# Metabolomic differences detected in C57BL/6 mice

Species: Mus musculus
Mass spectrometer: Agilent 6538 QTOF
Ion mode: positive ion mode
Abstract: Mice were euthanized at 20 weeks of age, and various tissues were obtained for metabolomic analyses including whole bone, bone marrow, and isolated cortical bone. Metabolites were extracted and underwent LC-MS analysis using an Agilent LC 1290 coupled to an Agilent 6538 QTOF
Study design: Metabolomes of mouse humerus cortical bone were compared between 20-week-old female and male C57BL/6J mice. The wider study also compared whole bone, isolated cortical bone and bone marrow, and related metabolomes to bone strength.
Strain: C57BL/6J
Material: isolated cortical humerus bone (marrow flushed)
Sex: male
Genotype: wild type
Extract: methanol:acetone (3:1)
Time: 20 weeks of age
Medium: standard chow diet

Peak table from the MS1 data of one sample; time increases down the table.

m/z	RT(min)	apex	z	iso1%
441.257	1.64	1.4e3	-	-
787.450	1.67	7.3e3	1	47
792.562	1.67	6.0e3	1	55
510.250	1.67	3.4e3	-	-
342.205	1.67	3.0e3	-	-
284.290	1.67	1.8e3	-	-
167.026	1.67	1.7e3	-	-
357.025	1.69	6.2e3	-	-
792.553	1.69	5.8e3	1	56
820.592	1.69	5.5e3	1	56
893.433	1.69	4.5e3	1	67
191.024	1.69	2.8e3	-	-
239.045	1.69	1.8e3	-	-
691.061	1.69	1.5e3	-	-
759.039	1.71	4.6e3	-	-
751.507	1.71	2.8e3	-	-
725.433	1.71	2.4e3	-	-
470.058	1.71	2.3e3	-	-
194.161	1.71	1.8e3	-	-
601.312	1.71	1.7e3	-	-
315.020	1.73	3.0e3	-	-
151.121	1.73	2.2e3	-	-
614.069	1.73	1.9e3	-	-
252.014	1.73	1.8e3	-	-
537.043	1.73	1.7e3	-	-
216.145	1.73	1.5e3	-	-
898.597	1.76	4.5e3	1	64
906.517	1.76	3.2e3	-	-
458.287	1.76	3.1e3	-	-
210.144	1.76	2.3e3	-	-
464.053	1.76	2.0e3	-	-
421.232	1.76	1.9e3	-	-
427.033	1.76	1.8e3	-	-
492.997	1.78	1.9e3	-	-
146.115	1.78	1.5e3	-	-
504.297	1.80	3.8e3	1	43
117.101	1.80	3.7e3	-	-
829.523	1.80	3.0e3	1	57
162.992	1.80	2.2e3	-	-
402.264	1.80	1.8e3	-	-
